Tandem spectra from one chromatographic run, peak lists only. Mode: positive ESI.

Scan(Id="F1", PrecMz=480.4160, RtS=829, mzs=[100.0742, 100.0808, 111.0434, 111.0525, 128.0718, 182.1538, 210.1491, 211.1470, 211.1597], intensities=[30, 45, 80, 37, 319, 110, 999, 33, 74])

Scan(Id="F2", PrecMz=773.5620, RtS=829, mzs=[141.1375, 166.1686, 213.1171, 217.1488, 363.1893, 378.7701, 381.2909, 417.3823, 420.3399, 423.9199, 453.7983, 500.4381, 501.3143, 503.4239, 598.4680, 615.4449, 616.4330, 630.5414, 654.9481, 702.6443, 733.5253, 773.5589], intensities=[116, 45, 59, 57, 66, 43, 43, 82, 43, 41, 41, 55, 41, 41, 50, 48, 130, 52, 59, 61, 68, 999])

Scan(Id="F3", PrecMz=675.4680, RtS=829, mzs=[97.0609, 106.8821, 127.0722, 177.1625, 182.0426, 195.0608, 236.2065, 347.3019, 441.1021, 451.2828, 505.4209, 536.3360, 547.4960, 567.3560, 588.4984, 619.4027, 634.9335, 636.4624, 657.4879, 658.4136, 658.5674], intensities=[656, 718, 749, 718, 874, 718, 718, 624, 593, 562, 593, 562, 999, 593, 562, 624, 562, 593, 749, 967, 843])

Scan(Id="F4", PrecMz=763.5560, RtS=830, mzs=[171.1077, 238.1788, 255.1480, 290.1981, 327.0329, 341.3273, 379.2588, 379.3411, 398.2306, 423.2758, 446.2903, 454.3755, 505.3294, 573.5387, 577.3236, 591.3788, 648.4570, 709.6318, 720.5063, 728.5345, 729.5200], intensities=[375, 321, 375, 482, 375, 999, 410, 375, 375, 375, 892, 339, 517, 856, 357, 392, 339, 410, 321, 446, 357])

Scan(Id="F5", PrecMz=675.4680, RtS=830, mzs=[111.1049, 123.1169, 165.1299, 179.1793, 187.1461, 253.2912, 281.2508, 323.2160, 355.3212, 366.2083, 375.2596, 465.3866, 532.7679, 615.5278, 615.5668, 616.4848, 644.5772, 657.5369, 675.4629], intensities=[108, 114, 195, 135, 108, 119, 103, 114, 162, 114, 97, 97, 103, 97, 103, 130, 135, 130, 999])

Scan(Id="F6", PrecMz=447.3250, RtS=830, mzs=[85.1050, 109.1065, 121.0368, 125.1239, 147.0617, 149.0220, 149.0317, 150.0346, 192.1944, 197.1323, 207.0292, 208.0292, 209.0160, 209.0351, 223.0617, 341.0188, 343.0229, 344.0138, 407.1339, 429.2741], intensities=[43, 84, 71, 39, 142, 999, 250, 40, 69, 31, 77, 29, 29, 40, 40, 35, 278, 32, 50, 43])

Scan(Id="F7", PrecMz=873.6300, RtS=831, mzs=[134.1092, 155.1028, 323.1780, 464.3140, 534.4505, 561.4651, 619.5258, 698.3947, 717.4590, 739.4761, 764.5657, 771.0485, 793.6276, 829.4280, 831.9930, 833.9388, 838.5455, 838.5902, 845.6209, 847.2198, 855.6229, 873.6346], intensities=[35, 27, 33, 40, 27, 56, 30, 27, 29, 30, 35, 35, 65, 39, 27, 32, 32, 105, 29, 36, 33, 999])

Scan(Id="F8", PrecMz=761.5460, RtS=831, mzs=[103.0539, 108.0608, 280.1620, 293.2097, 314.2791, 351.2185, 459.3798, 467.2733, 476.2279, 477.2706, 492.3471, 503.3940, 545.3351, 580.5104, 589.5261, 596.8708, 601.4221, 665.5311, 670.4510, 712.1084, 715.4629, 730.5544], intensities=[754, 339, 339, 358, 528, 415, 339, 434, 377, 471, 434, 377, 339, 452, 697, 528, 396, 471, 471, 358, 999, 434])

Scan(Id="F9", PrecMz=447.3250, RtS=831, mzs=[73.0517, 107.0856, 121.0277, 121.0389, 147.0671, 148.0640, 149.0233, 149.0385, 149.0500, 150.0201, 150.0260, 150.0397, 192.0043, 207.2042, 220.2174, 247.0604, 250.2026, 266.0201, 343.0124, 349.0641, 390.0582, 407.3372], intensities=[28, 25, 23, 28, 23, 23, 999, 157, 75, 37, 105, 134, 38, 28, 23, 26, 26, 30, 61, 33, 24, 47])

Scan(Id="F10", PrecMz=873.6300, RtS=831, mzs=[100.1101, 195.1443, 225.1850, 281.0724, 359.2462, 399.2260, 423.3321, 544.1372, 563.3719, 599.2858, 599.3397, 699.5046, 771.5798, 815.6863, 816.6733, 847.0613, 855.7368, 873.6256], intensities=[42, 44, 55, 51, 62, 40, 42, 66, 42, 53, 42, 53, 44, 75, 46, 44, 68, 999])

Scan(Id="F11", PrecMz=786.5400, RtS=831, mzs=[100.1107, 108.0806, 124.0875, 217.1479, 222.0892, 233.1811, 279.1948, 394.3436, 462.3226, 492.4218, 530.2946, 551.3271, 568.3767, 569.4830, 628.4906, 692.5527, 699.6316, 727.6193, 768.6426, 769.5380, 772.6135, 786.5514], intensities=[35, 44, 49, 59, 74, 39, 39, 35, 44, 77, 39, 39, 56, 38, 54, 53, 38, 44, 89, 38, 38, 999])

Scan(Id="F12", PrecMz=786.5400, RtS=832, mzs=[173.1149, 308.1102, 313.2763, 329.2197, 404.2646, 430.3694, 469.2183, 496.1574, 509.2868, 573.4493, 623.5206, 631.4953, 664.4197, 683.0287, 701.4171, 705.5496, 705.9127, 727.6130, 743.5942], intensities=[392, 392, 372, 372, 352, 607, 372, 352, 392, 450, 999, 431, 431, 352, 490, 372, 646, 392, 392])

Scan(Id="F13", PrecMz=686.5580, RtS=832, mzs=[100.0773, 133.0903, 151.1495, 153.0483, 175.0984, 206.1909, 207.7848, 235.1959, 255.2777, 256.1905, 283.7319, 325.3025, 333.2033, 451.4334, 473.4228, 496.3508, 522.9556, 583.5357, 585.5157, 625.5797, 664.8315, 686.5496], intensities=[204, 193, 215, 204, 258, 226, 258, 204, 333, 226, 215, 193, 279, 193, 215, 258, 580, 193, 226, 258, 279, 999])

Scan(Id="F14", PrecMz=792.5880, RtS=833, mzs=[74.0953, 100.0344, 116.1067, 156.0982, 195.1117, 225.0612, 263.2055, 281.0393, 338.1699, 393.2242, 447.2718, 468.2986, 490.4027, 502.4022, 545.3987, 559.1757, 657.4020, 712.6406, 732.5446, 748.5709, 775.5281, 792.5977], intensities=[16, 20, 22, 63, 22, 17, 16, 16, 22, 16, 28, 28, 35, 18, 20, 34, 16, 21, 25, 18, 22, 999])

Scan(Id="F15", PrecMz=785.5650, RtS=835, mzs=[124.0927, 283.1859, 307.2083, 328.2550, 447.2911, 459.2887, 541.6793, 571.4603, 621.4839, 627.5691, 656.5769, 722.5019], intensities=[783, 513, 891, 513, 810, 594, 891, 486, 946, 621, 999, 918])

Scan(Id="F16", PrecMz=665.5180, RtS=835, mzs=[101.0578, 109.1037, 165.1274, 227.1796, 243.1732, 263.1713, 379.2987, 423.1465, 425.3735, 465.2623, 536.9507, 557.5425, 569.3966, 603.4731, 609.4001, 611.4930, 613.5837, 624.3920, 646.9421, 649.6287], intensities=[521, 695, 543, 413, 803, 456, 738, 500, 478, 999, 456, 521, 565, 782, 478, 586, 586, 521, 630, 608])

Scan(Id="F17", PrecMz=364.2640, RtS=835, mzs=[191.1016, 201.1629, 205.0858, 209.1442, 223.1404, 224.1438, 243.1705, 247.1664, 291.1299], intensities=[666, 703, 999, 666, 777, 814, 666, 666, 666])

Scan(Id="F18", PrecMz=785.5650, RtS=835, mzs=[101.0588, 124.0910, 287.2021, 333.1080, 380.3582, 389.2898, 436.3989, 441.3186, 467.3336, 499.4854, 520.3184, 633.3744, 690.5252, 697.4701, 702.5430, 723.5573, 729.4933, 769.6022, 769.6616, 785.5747], intensities=[52, 64, 52, 44, 61, 49, 197, 44, 52, 57, 81, 49, 49, 64, 143, 64, 54, 52, 49, 999])

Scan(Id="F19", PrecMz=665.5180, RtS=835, mzs=[89.0575, 114.0656, 123.1205, 197.1635, 236.1242, 261.2195, 319.1582, 331.2187, 340.1025, 448.3271, 487.4785, 496.2318, 563.4575, 574.9088, 583.9443, 587.4407, 621.3540, 626.4184, 647.3982, 648.5997], intensities=[265, 354, 999, 379, 278, 379, 442, 228, 771, 556, 392, 265, 228, 228, 228, 329, 367, 278, 228, 228])

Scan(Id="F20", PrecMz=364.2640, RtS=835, mzs=[178.0632, 214.1615, 220.9695, 237.0705, 259.1453, 323.2460, 324.9856], intensities=[788, 552, 973, 815, 473, 999, 526])

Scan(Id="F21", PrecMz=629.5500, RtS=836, mzs=[138.0999, 141.1205, 189.1629, 322.3227, 345.2688, 359.3023, 371.2547, 419.7405, 462.1396, 499.7795, 548.9727, 557.4515, 561.4002, 569.4855, 588.5654, 593.5439, 629.5562], intensities=[92, 26, 32, 20, 23, 28, 63, 23, 34, 38, 35, 20, 31, 33, 35, 22, 999])

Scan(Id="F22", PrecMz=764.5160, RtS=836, mzs=[101.0581, 111.1140, 170.1145, 175.1349, 255.9358, 266.1758, 273.0897, 301.1984, 313.1170, 331.0921, 349.1212, 409.2137, 447.3664, 529.0070, 551.5337, 593.3758, 645.4926, 655.6391, 663.4064, 701.6243, 702.4118, 764.5255], intensities=[24, 39, 23, 24, 26, 35, 48, 24, 24, 23, 27, 26, 33, 30, 27, 31, 27, 23, 32, 30, 24, 999])

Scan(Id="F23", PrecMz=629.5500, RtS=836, mzs=[115.0770, 133.0899, 175.1322, 233.1634, 244.2331, 309.2612, 321.2560, 323.2895, 341.1142, 355.3058, 363.3218, 371.2453, 416.2477, 419.3360, 422.3809, 483.3050, 529.4567, 541.5002, 569.5049, 595.4865, 612.6033, 629.5410], intensities=[92, 139, 80, 100, 76, 72, 72, 84, 72, 84, 100, 96, 76, 80, 84, 76, 195, 100, 151, 100, 127, 999])

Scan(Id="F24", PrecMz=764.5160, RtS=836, mzs=[109.1018, 125.1006, 152.1220, 169.0884, 187.1525, 196.1310, 252.2010, 258.1653, 309.2031, 321.2388, 425.3996, 442.0966, 452.2423, 480.3401, 515.4897, 530.2817, 567.5947, 607.3724, 718.5909, 730.6368, 740.6614, 764.5211], intensities=[18, 17, 19, 37, 24, 21, 47, 21, 19, 19, 19, 22, 17, 29, 24, 18, 40, 17, 22, 31, 20, 999])

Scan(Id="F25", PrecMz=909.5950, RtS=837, mzs=[93.0728, 324.1543, 339.7300, 393.2273, 437.2294, 480.2720, 507.2899, 536.3422, 549.3631, 563.3093, 563.3346, 564.3200, 564.3409, 581.3243, 593.3711, 609.3228, 651.3853, 659.6266, 751.4620, 800.6754, 803.5316, 909.5993], intensities=[555, 381, 545, 444, 565, 464, 434, 535, 424, 787, 979, 646, 635, 373, 373, 676, 313, 394, 999, 323, 444, 636])

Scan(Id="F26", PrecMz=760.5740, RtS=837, mzs=[113.1125, 147.1041, 211.1858, 252.1947, 291.2137, 294.2199, 317.2050, 338.2301, 345.3198, 359.3123, 374.2168, 395.2021, 413.3000, 476.2899, 543.5322, 562.3137, 565.4804, 663.5876, 732.4417, 732.5700, 743.7111, 760.5814], intensities=[617, 188, 199, 241, 220, 293, 209, 261, 261, 209, 209, 345, 209, 188, 471, 199, 209, 188, 199, 261, 261, 999])

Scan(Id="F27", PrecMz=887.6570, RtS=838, mzs=[65.9250, 227.1209, 241.0546, 255.9646, 339.1141, 416.3437, 528.2770, 558.3681, 609.5042, 621.2445, 772.5543, 828.6296, 846.9803, 869.6204, 887.6624], intensities=[103, 98, 84, 98, 117, 94, 150, 150, 112, 575, 84, 94, 94, 98, 999])

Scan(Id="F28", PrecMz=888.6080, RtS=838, mzs=[253.1724, 415.2539, 445.3492, 465.4357, 475.5297, 572.5108, 803.0313, 813.6587, 825.5967, 826.3979, 844.6705], intensities=[246, 301, 397, 370, 999, 246, 315, 287, 287, 246, 287])

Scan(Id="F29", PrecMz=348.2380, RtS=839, mzs=[148.0217, 171.1184, 291.0860, 304.2143], intensities=[588, 558, 823, 999])

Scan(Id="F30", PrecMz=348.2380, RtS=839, mzs=[91.0521, 129.0752, 134.0264, 143.0875, 265.1942, 290.1948, 291.1498, 333.1512], intensities=[391, 717, 543, 434, 391, 955, 413, 999])

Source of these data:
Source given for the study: cover crops
Preparation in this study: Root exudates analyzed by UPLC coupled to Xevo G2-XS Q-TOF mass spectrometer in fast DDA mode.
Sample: material: root exudate
Data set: CoverCrop RootExudates LCMS/MS DDA
Repository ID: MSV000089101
